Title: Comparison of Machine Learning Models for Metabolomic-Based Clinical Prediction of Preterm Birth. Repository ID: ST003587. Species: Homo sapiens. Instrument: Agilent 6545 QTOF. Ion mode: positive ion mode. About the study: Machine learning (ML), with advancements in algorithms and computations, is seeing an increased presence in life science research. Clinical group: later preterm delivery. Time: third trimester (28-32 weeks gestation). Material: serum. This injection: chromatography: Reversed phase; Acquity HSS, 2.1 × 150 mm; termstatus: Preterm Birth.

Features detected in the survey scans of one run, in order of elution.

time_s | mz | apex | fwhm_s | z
623 | 160.953 | 2.5e2 | 3 | -
623 | 438.296 | 7.8e2 | 4 | -
623 | 224.092 | 3.6e2 | 2 | -
623 | 393.157 | 3.0e2 | 2 | -
624 | 516.853 | 6.4e2 | 13 | -
624 | 249.184 | 6.3e2 | 3 | -
624 | 409.265 | 4.1e2 | 6 | -
624 | 365.135 | 1.1e3 | 4 | -
624 | 519.833 | 1.0e3 | 13 | -
624 | 781.526 | 7.3e2 | 10 | -
624 | 285.153 | 5.6e2 | 4 | -
624 | 531.351 | 5.4e2 | 4 | -
624 | 145.955 | 2.8e2 | 3 | -
625 | 263.198 | 1.3e3 | 7 | -
625 | 113.963 | 2.3e2 | 3 | -
625 | 402.258 | 1.2e3 | 11 | 2
625 | 636.404 | 8.4e2 | 12 | -
625 | 489.338 | 3.7e2 | 4 | -
626 | 138.980 | 4.1e2 | 124 | -
626 | 782.530 | 3.0e2 | 7 | -
626 | 401.286 | 1.3e3 | 4 | 1
626 | 445.312 | 7.4e2 | 3 | -
626 | 160.951 | 2.6e2 | 2 | -
627 | 117.959 | 2.9e2 | 3 | -
627 | 636.906 | 5.7e2 | 12 | -
627 | 104.107 | 4.6e2 | 6 | -
627 | 606.306 | 2.6e2 | 2 | -
628 | 289.640 | 7.5e2 | 6 | -
628 | 101.071 | 4.0e2 | 16 | -
628 | 290.639 | 3.6e2 | 4 | -
628 | 70.494 | 4.2e2 | 18 | -
628 | 412.319 | 3.2e2 | 4 | -
629 | 298.346 | 4.6e2 | 25 | -
629 | 249.124 | 5.1e2 | 3 | -
630 | 397.197 | 5.3e2 | 4 | -
630 | 299.161 | 6.1e2 | 3 | -
630 | 459.294 | 6.0e2 | 3 | -
630 | 482.359 | 4.5e2 | 7 | -
630 | 504.346 | 2.9e2 | 2 | -
630 | 480.343 | 3.6e2 | 4 | -
631 | 476.318 | 4.4e2 | 5 | -
631 | 614.391 | 9.3e2 | 13 | 2
631 | 380.246 | 2.5e2 | 2 | -
632 | 547.380 | 5.7e2 | 9 | -
632 | 494.840 | 6.8e2 | 13 | -
633 | 283.187 | 4.0e2 | 3 | -
633 | 615.394 | 3.0e2 | 3 | -
633 | 184.886 | 2.7e2 | 4 | -
633 | 738.503 | 3.3e2 | 9 | -
633 | 495.307 | 3.0e2 | 2 | -
633 | 412.319 | 3.3e2 | 12 | -
634 | 611.913 | 3.2e2 | 7 | -
634 | 117.960 | 3.1e2 | 2 | -
634 | 64.015 | 2.7e2 | 5 | -
634 | 226.951 | 3.3e2 | 4 | -
635 | 737.500 | 8.2e2 | 10 | -
635 | 397.197 | 5.9e2 | 5 | -
636 | 380.245 | 2.8e2 | 3 | -
636 | 592.378 | 1.2e3 | 13 | 2
636 | 140.995 | 3.4e2 | 9 | -
636 | 495.341 | 3.2e2 | 8 | -
637 | 145.955 | 3.1e2 | 11 | -
637 | 85.941 | 3.5e2 | 19 | -
637 | 231.907 | 2.3e2 | 3 | -
638 | 472.826 | 5.4e2 | 13 | 2
638 | 114.956 | 3.8e2 | 17 | -
638 | 476.308 | 3.2e2 | 8 | -
638 | 317.208 | 5.2e2 | 5 | -
638 | 480.632 | 3.1e2 | 4 | -
638 | 361.232 | 2.9e2 | 3 | -
639 | 399.199 | 5.6e2 | 3 | -
639 | 214.918 | 3.2e2 | 3 | -
639 | 236.164 | 6.4e2 | 3 | -
639 | 589.900 | 4.4e2 | 12 | -
639 | 319.223 | 3.5e2 | 20 | -
639 | 259.064 | 3.2e2 | 2 | -
640 | 464.312 | 6.1e2 | 6 | -
640 | 299.161 | 5.0e2 | 4 | -
640 | 161.096 | 4.3e2 | 3 | -
640 | 262.143 | 1.2e3 | 3 | -
640 | 421.231 | 8.4e2 | 3 | -
640 | 156.890 | 2.5e2 | 3 | -
640 | 225.912 | 3.1e2 | 3 | -
641 | 78.999 | 3.9e2 | 43 | -
641 | 64.016 | 3.5e2 | 11 | -
641 | 567.887 | 4.3e2 | 9 | -
642 | 571.368 | 3.3e2 | 8 | -
642 | 693.474 | 8.2e2 | 10 | 1
643 | 92.503 | 6.7e2 | 88 | -
643 | 283.224 | 4.9e2 | 10 | -
643 | 568.390 | 2.9e2 | 4 | -
644 | 570.365 | 1.2e3 | 13 | 2
644 | 327.250 | 9.3e2 | 12 | -
644 | 415.301 | 4.3e2 | 14 | -
644 | 687.438 | 3.7e2 | 7 | -
644 | 371.275 | 9.8e2 | 10 | -
645 | 450.814 | 4.2e2 | 12 | -
645 | 313.234 | 4.0e2 | 12 | -
645 | 154.966 | 3.1e2 | 6 | -
646 | 397.197 | 4.9e2 | 5 | -
647 | 665.926 | 3.3e2 | 8 | -
648 | 335.124 | 1.3e3 | 3 | -
648 | 298.345 | 3.5e2 | 2 | -
649 | 367.187 | 1.3e3 | 5 | 1
649 | 548.854 | 9.3e2 | 11 | -
649 | 68.993 | 3.7e2 | 10 | -
649 | 665.425 | 4.2e2 | 13 | -
649 | 140.995 | 3.6e2 | 12 | -
649 | 184.886 | 3.0e2 | 5 | -
649 | 226.951 | 2.8e2 | 9 | -
650 | 90.976 | 4.3e2 | 93 | -
650 | 549.355 | 2.9e2 | 6 | -
651 | 545.874 | 4.6e2 | 14 | 2
651 | 548.352 | 1.4e3 | 13 | -
652 | 649.448 | 5.1e2 | 9 | -
652 | 128.952 | 3.0e2 | 5 | -
653 | 431.780 | 4.6e2 | 12 | -
653 | 70.494 | 3.2e2 | 3 | -
654 | 431.279 | 1.1e3 | 12 | -
654 | 643.412 | 5.7e2 | 14 | 2
654 | 225.911 | 3.0e2 | 14 | -
654 | 460.268 | 2.9e2 | 2 | -
654 | 319.223 | 3.8e2 | 15 | -
654 | 839.568 | 3.4e2 | 6 | -
655 | 495.292 | 3.0e2 | 3 | -
655 | 226.951 | 3.2e2 | 4 | -
655 | 314.304 | 2.5e2 | 2 | -
655 | 339.156 | 6.7e2 | 4 | -
655 | 110.009 | 3.0e2 | 3 | -
656 | 203.971 | 5.6e2 | 77 | -
656 | 371.275 | 3.9e2 | 6 | -
656 | 349.176 | 3.5e2 | 3 | -
656 | 149.024 | 1.0e3 | 4 | -
657 | 324.216 | 8.4e2 | 4 | -
657 | 579.291 | 4.8e2 | 3 | -
657 | 70.494 | 3.5e2 | 2 | -
657 | 279.158 | 7.9e2 | 4 | -
657 | 523.861 | 5.0e2 | 12 | -
658 | 526.840 | 7.6e2 | 12 | 2
658 | 411.092 | 6.0e2 | 3 | -
658 | 621.399 | 6.8e2 | 14 | -
659 | 214.918 | 3.1e2 | 11 | -
660 | 160.950 | 3.6e2 | 20 | -
660 | 145.985 | 3.0e2 | 8 | -
660 | 621.900 | 5.1e2 | 13 | -
660 | 64.016 | 3.0e2 | 11 | -
661 | 381.192 | 3.5e2 | 4 | -
662 | 184.003 | 2.9e2 | 4 | -
662 | 409.266 | 6.4e2 | 10 | -
662 | 795.541 | 3.4e2 | 10 | -
663 | 505.329 | 3.0e2 | 3 | -
663 | 274.273 | 2.2e2 | 2 | -
664 | 504.326 | 1.3e3 | 11 | 2
664 | 319.223 | 3.3e2 | 5 | -
665 | 223.988 | 6.0e2 | 78 | -
665 | 599.887 | 5.1e2 | 12 | -
665 | 501.848 | 4.5e2 | 10 | -
665 | 126.962 | 2.9e2 | 3 | -
665 | 327.228 | 1.0e3 | 4 | -
667 | 78.999 | 3.8e2 | 7 | -
667 | 599.386 | 8.3e2 | 10 | -
669 | 284.227 | 4.1e2 | 5 | -
669 | 297.202 | 3.1e2 | 2 | -
670 | 482.814 | 5.2e2 | 13 | -
670 | 184.886 | 3.1e2 | 2 | -
670 | 201.976 | 1.2e3 | 104 | -
670 | 392.191 | 2.9e2 | 2 | -
672 | 751.516 | 3.4e2 | 7 | -
672 | 577.874 | 5.2e2 | 13 | -
672 | 479.834 | 3.4e2 | 8 | -
672 | 482.313 | 1.2e3 | 10 | -
672 | 484.471 | 2.7e2 | 4 | -
673 | 226.951 | 3.2e2 | 2 | -
673 | 64.016 | 2.7e2 | 2 | -
674 | 89.507 | 3.5e2 | 3 | -
675 | 182.961 | 5.5e2 | 115 | -
675 | 313.213 | 2.8e2 | 2 | -
675 | 319.223 | 2.6e2 | 3 | -
675 | 577.373 | 8.3e2 | 12 | -
675 | 78.999 | 2.9e2 | 2 | -
675 | 574.894 | 3.3e2 | 6 | -
676 | 184.886 | 3.8e2 | 11 | -
676 | 61.008 | 3.4e2 | 5 | -
677 | 391.187 | 1.3e3 | 4 | 1
677 | 307.187 | 5.2e2 | 3 | -
678 | 211.111 | 4.5e2 | 3 | -
678 | 385.168 | 4.2e2 | 2 | -
679 | 145.985 | 4.0e2 | 23 | -
679 | 439.188 | 6.8e2 | 4 | -
679 | 555.861 | 4.5e2 | 13 | -
680 | 460.801 | 4.8e2 | 8 | -
681 | 61.008 | 2.8e2 | 3 | -
681 | 100.076 | 2.6e2 | 4 | -
682 | 460.300 | 7.4e2 | 11 | -
682 | 467.307 | 3.5e2 | 9 | -
682 | 460.268 | 2.9e2 | 8 | -
682 | 392.190 | 2.8e2 | 3 | -
682 | 552.882 | 2.8e2 | 6 | -
683 | 555.360 | 8.2e2 | 10 | -
683 | 650.420 | 3.8e2 | 8 | -
684 | 78.999 | 3.6e2 | 6 | -
686 | 533.346 | 6.0e2 | 14 | 2
686 | 126.965 | 4.8e2 | 71 | -
686 | 225.911 | 2.9e2 | 4 | -
687 | 327.228 | 8.8e2 | 4 | -
688 | 479.260 | 3.9e2 | 2 | -
688 | 243.941 | 2.6e2 | 2 | -
688 | 85.941 | 4.0e2 | 73 | -
689 | 114.956 | 4.7e2 | 71 | -
689 | 321.239 | 3.2e2 | 2 | -
689 | 100.076 | 4.4e2 | 8 | -
689 | 140.068 | 4.3e2 | 46 | -
690 | 184.887 | 2.7e2 | 3 | -
691 | 325.212 | 4.3e2 | 5 | -
691 | 561.396 | 3.5e2 | 3 | -
691 | 78.999 | 3.7e2 | 6 | -
691 | 628.407 | 3.3e2 | 11 | -
693 | 473.343 | 2.9e2 | 3 | -
693 | 517.369 | 3.0e2 | 4 | -
694 | 429.317 | 3.1e2 | 3 | -
694 | 438.286 | 3.6e2 | 7 | -
696 | 511.333 | 5.6e2 | 12 | -
696 | 297.239 | 3.5e2 | 4 | -
696 | 368.423 | 3.1e2 | 2 | -
697 | 327.228 | 3.4e2 | 7 | -
697 | 243.941 | 2.8e2 | 8 | -
698 | 606.393 | 4.8e2 | 10 | -
699 | 243.884 | 3.7e2 | 25 | -
699 | 511.836 | 3.1e2 | 7 | -
700 | 425.213 | 3.8e2 | 3 | -
700 | 78.999 | 3.2e2 | 2 | -
701 | 160.949 | 3.6e2 | 12 | -
702 | 284.909 | 3.1e2 | 3 | -
703 | 311.218 | 3.6e2 | 5 | -
703 | 117.960 | 2.8e2 | 4 | -
704 | 162.906 | 2.7e2 | 2 | -
704 | 64.016 | 2.7e2 | 3 | -
704 | 550.627 | 2.6e2 | 4 | -
705 | 584.381 | 3.7e2 | 4 | -
705 | 112.018 | 2.9e2 | 3 | -
706 | 489.320 | 4.0e2 | 8 | -
706 | 341.265 | 5.9e2 | 5 | -
707 | 327.228 | 3.0e2 | 6 | -
707 | 332.278 | 3.2e2 | 2 | -
708 | 140.995 | 4.7e2 | 60 | -
708 | 138.980 | 3.2e2 | 4 | -
708 | 78.999 | 2.9e2 | 5 | -
708 | 584.381 | 3.3e2 | 4 | -
709 | 284.910 | 2.9e2 | 3 | -
709 | 312.257 | 3.4e2 | 2 | -
709 | 243.941 | 2.5e2 | 3 | -
710 | 359.150 | 5.0e2 | 5 | -
710 | 101.071 | 4.8e2 | 114 | -
710 | 303.231 | 4.1e2 | 2 | -
710 | 496.327 | 3.2e2 | 8 | -
710 | 64.016 | 2.9e2 | 3 | -
711 | 305.245 | 2.9e2 | 2 | -
712 | 162.907 | 3.4e2 | 2 | -
712 | 284.909 | 2.7e2 | 5 | -
713 | 512.502 | 2.5e2 | 3 | -
714 | 78.999 | 2.5e2 | 4 | -
715 | 335.150 | 1.0e3 | 3 | -
715 | 337.146 | 4.1e2 | 3 | -
715 | 138.980 | 3.2e2 | 8 | -
715 | 160.949 | 2.9e2 | 4 | -
715 | 247.166 | 2.8e2 | 5 | -
716 | 90.976 | 3.8e2 | 13 | -
716 | 145.985 | 4.8e2 | 59 | -
716 | 90.935 | 2.7e2 | 3 | -
717 | 466.533 | 1.3e3 | 6 | -
718 | 355.281 | 9.4e2 | 18 | -
718 | 467.537 | 4.2e2 | 6 | -
718 | 100.076 | 3.0e2 | 6 | -
720 | 378.356 | 4.1e2 | 6 | -
721 | 350.304 | 5.4e2 | 5 | -
721 | 305.246 | 3.8e2 | 4 | -
721 | 274.273 | 3.4e2 | 2 | -
721 | 64.015 | 3.4e2 | 2 | -
721 | 489.353 | 3.1e2 | 5 | -
722 | 460.361 | 9.6e2 | 3 | -
722 | 327.228 | 8.4e2 | 4 | -
722 | 459.268 | 5.2e2 | 2 | -
722 | 326.161 | 5.2e2 | 4 | -
722 | 492.548 | 4.0e2 | 9 | -
722 | 284.909 | 3.4e2 | 5 | -
722 | 90.976 | 6.6e2 | 4 | -
722 | 273.180 | 3.6e2 | 1 | -
723 | 140.068 | 8.1e2 | 4 | -
724 | 485.110 | 4.5e2 | 4 | -
725 | 160.949 | 2.7e2 | 3 | -
725 | 480.548 | 3.3e2 | 4 | -
725 | 138.980 | 2.9e2 | 3 | -
727 | 105.953 | 1.2e3 | 80 | -
728 | 124.087 | 1.3e3 | 146 | -
728 | 112.018 | 3.0e2 | 8 | -
728 | 269.208 | 4.4e2 | 70 | -
730 | 399.307 | 2.7e2 | 4 | -
730 | 443.332 | 4.2e2 | 6 | -
730 | 92.006 | 3.7e2 | 20 | -
732 | 329.246 | 1.2e3 | 3 | -
732 | 118.123 | 9.2e2 | 88 | -
732 | 274.273 | 3.7e2 | 15 | -
732 | 373.210 | 1.1e3 | 4 | -
732 | 453.155 | 3.6e2 | 2 | -
732 | 203.971 | 3.3e2 | 10 | -
732 | 441.201 | 6.7e2 | 5 | -
733 | 460.268 | 1.2e3 | 18 | -
733 | 536.574 | 3.2e2 | 5 | -
734 | 314.268 | 1.1e3 | 4 | -
735 | 379.137 | 4.3e2 | 3 | -
735 | 313.147 | 3.6e2 | 3 | -
735 | 111.020 | 7.7e2 | 102 | -
735 | 311.150 | 1.1e3 | 5 | -
736 | 461.271 | 3.6e2 | 8 | -
736 | 496.570 | 3.4e2 | 7 | -
736 | 115.964 | 9.2e2 | 23 | -
736 | 116.951 | 2.7e2 | 5 | -
737 | 294.938 | 3.2e2 | 7 | -
737 | 64.015 | 3.4e2 | 5 | -
738 | 138.980 | 3.8e2 | 11 | -
738 | 117.959 | 3.3e2 | 6 | -
738 | 123.092 | 1.2e3 | 264 | -
739 | 520.580 | 8.5e2 | 11 | -
739 | 128.963 | 3.8e2 | 10 | -
740 | 114.956 | 7.8e2 | 16 | -
740 | 90.976 | 3.6e2 | 16 | -
741 | 112.018 | 3.3e2 | 4 | -
741 | 521.583 | 3.7e2 | 9 | -
741 | 349.210 | 1.0e3 | 3 | -
741 | 417.197 | 4.4e2 | 3 | -
741 | 431.149 | 3.8e2 | 3 | -
741 | 540.533 | 2.7e2 | 4 | -
742 | 365.160 | 6.0e2 | 4 | -
742 | 687.387 | 3.1e2 | 1 | -
743 | 508.580 | 8.1e2 | 8 | 1
743 | 429.153 | 8.0e2 | 4 | -
743 | 388.210 | 2.8e2 | 7 | -
743 | 117.959 | 3.9e2 | 7 | -
743 | 126.967 | 7.7e2 | 16 | -
743 | 381.203 | 5.8e2 | 5 | -
743 | 84.946 | 4.7e2 | 14 | -
743 | 116.952 | 3.3e2 | 5 | -
744 | 461.272 | 3.8e2 | 8 | -
744 | 141.983 | 5.4e2 | 17 | -
744 | 142.991 | 5.1e2 | 32 | -
745 | 145.955 | 1.3e3 | 16 | -
745 | 139.987 | 1.2e3 | 18 | -
745 | 576.330 | 6.9e2 | 4 | -
745 | 245.879 | 4.7e2 | 18 | -
745 | 101.964 | 6.4e2 | 14 | -
745 | 282.278 | 4.6e2 | 4 | -
745 | 185.989 | 3.9e2 | 14 | -
745 | 85.941 | 6.7e2 | 20 | -
746 | 188.978 | 4.1e2 | 6 | -
746 | 87.936 | 2.9e2 | 10 | -
746 | 140.995 | 1.3e3 | 15 | -
746 | 654.332 | 3.5e2 | 3 | -
746 | 637.303 | 7.0e2 | 4 | -
747 | 564.606 | 3.4e2 | 5 | -
747 | 430.911 | 3.2e2 | 2 | -
747 | 568.565 | 8.1e2 | 9 | 1
748 | 407.149 | 5.6e2 | 6 | -
748 | 162.907 | 3.1e2 | 3 | -
749 | 341.159 | 8.6e2 | 6 | -
749 | 90.976 | 6.8e2 | 4 | -
749 | 489.353 | 4.2e2 | 6 | -
749 | 557.378 | 5.2e2 | 3 | -
749 | 707.374 | 4.5e2 | 2 | -
749 | 561.411 | 2.8e2 | 3 | -
749 | 559.394 | 2.7e2 | 2 | -
749 | 463.337 | 5.7e2 | 5 | -
749 | 281.246 | 4.9e2 | 4 | -
749 | 325.211 | 4.4e2 | 4 | -
749 | 406.157 | 4.3e2 | 4 | -
749 | 393.197 | 3.7e2 | 3 | -
749 | 438.196 | 2.8e2 | 4 | -
749 | 441.296 | 2.8e2 | 3 | -
750 | 140.068 | 1.3e3 | 4 | -
750 | 535.395 | 8.5e2 | 3 | -
750 | 353.266 | 4.6e2 | 2 | -
750 | 473.140 | 3.1e2 | 4 | -
750 | 509.380 | 6.0e2 | 3 | -
750 | 274.273 | 4.1e2 | 7 | -
752 | 381.203 | 6.7e2 | 3 | -
752 | 487.338 | 4.2e2 | 6 | -
752 | 383.200 | 3.8e2 | 2 | -
752 | 184.888 | 3.2e2 | 3 | -
753 | 188.978 | 3.3e2 | 5 | -
753 | 141.983 | 4.3e2 | 16 | -
754 | 461.271 | 3.6e2 | 5 | -
754 | 84.946 | 4.0e2 | 13 | -
754 | 145.985 | 3.9e2 | 8 | -
754 | 247.166 | 2.8e2 | 5 | -
755 | 243.884 | 1.1e3 | 21 | -
755 | 548.611 | 7.6e2 | 12 | 1
755 | 185.989 | 3.3e2 | 10 | -
755 | 284.910 | 8.9e2 | 22 | -
755 | 286.906 | 3.6e2 | 16 | -
757 | 101.071 | 4.0e2 | 9 | -
758 | 535.395 | 3.0e2 | 2 | -
